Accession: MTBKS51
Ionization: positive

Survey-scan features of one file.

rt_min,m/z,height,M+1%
16.33,502.407,8.3e1,-
16.33,429.308,8.1e1,-
16.33,363.272,7.5e1,-
16.33,674.643,7.0e1,-
16.33,664.651,6.8e1,58
16.33,352.290,5.0e1,-
16.33,413.280,4.8e1,-
16.33,692.684,3.9e1,-
16.33,1008.741,3.8e1,-
16.34,697.435,1.5e2,44
16.34,478.417,1.2e2,-
16.34,467.415,1.1e2,-
16.34,498.500,9.3e1,-
16.34,640.538,7.3e1,-
16.34,387.266,5.6e1,-
16.35,532.458,1.5e2,-
16.35,517.433,1.3e2,-
16.35,546.479,1.3e2,-
16.35,422.359,9.2e1,-
16.35,448.374,8.7e1,-
16.35,426.384,7.4e1,-
16.35,470.447,7.4e1,-
16.35,434.357,6.9e1,-
16.35,419.327,6.4e1,-
16.35,371.277,6.1e1,-
16.35,291.251,5.6e1,-
16.35,695.570,5.1e1,-
16.35,611.627,3.7e1,-
16.35,384.352,3.6e1,-
16.35,622.611,1.1e2,-
16.35,630.581,1.1e2,-
16.35,462.386,8.3e1,-
16.35,446.347,6.8e1,-
16.35,444.343,5.9e1,-
16.35,556.563,4.8e1,-
16.35,751.521,4.8e1,-
16.35,758.583,4.2e1,-
16.35,215.123,3.9e1,-
16.36,493.437,1.4e2,-
16.36,608.593,1.3e2,46
16.36,601.496,1.3e2,-
16.36,366.309,1.2e2,-
16.36,656.557,1.2e2,-
16.36,549.504,1.1e2,-
16.36,425.370,1.1e2,-
16.36,650.644,8.8e1,-
16.36,595.576,8.7e1,-
16.36,662.630,8.1e1,-
16.36,457.344,7.6e1,-
16.36,969.669,6.7e1,-
16.36,726.625,5.3e1,-
16.36,514.512,5.3e1,-
16.36,351.266,4.8e1,-
16.36,610.182,4.4e1,-
16.36,719.556,4.3e1,-
16.37,424.367,1.5e2,-
16.37,556.449,1.4e2,-
16.37,628.529,1.3e2,-
16.37,602.548,1.3e2,-
16.37,574.525,1.2e2,-
16.37,439.380,1.1e2,-
16.37,483.445,1.1e2,-
16.37,612.508,9.4e1,-
16.37,964.707,8.2e1,62
16.37,716.547,6.0e1,-
16.37,563.431,5.4e1,-
16.37,102.088,5.3e1,-
16.38,586.488,1.4e2,-
16.38,547.476,1.4e2,-
16.38,512.405,1.3e2,-
16.38,489.401,1.3e2,-
16.38,551.521,1.2e2,-
16.38,527.414,1.2e2,-
16.38,558.472,9.9e1,-
16.38,670.555,9.7e1,-
16.38,273.161,8.5e1,-
16.38,596.513,7.5e1,-
16.38,742.624,6.6e1,-
16.38,673.554,5.8e1,-
16.38,341.284,5.5e1,-
16.38,570.585,4.3e1,-
16.38,500.514,3.8e1,-
16.38,343.297,3.8e1,-
16.39,541.433,1.1e2,-
16.39,586.522,9.7e1,-
16.39,638.639,6.8e1,-
16.39,668.571,6.5e1,-
16.39,697.601,5.8e1,-
16.39,369.315,5.6e1,-
16.40,582.577,1.3e2,-
16.40,920.683,1.3e2,62
16.40,480.435,1.3e2,-
16.40,335.276,1.1e2,-
16.40,643.535,1.0e2,-
16.40,421.349,9.1e1,-
16.40,575.518,9.1e1,-
16.40,540.429,8.0e1,-
16.40,655.533,7.9e1,-
16.40,313.233,7.1e1,-
16.40,486.381,6.9e1,-
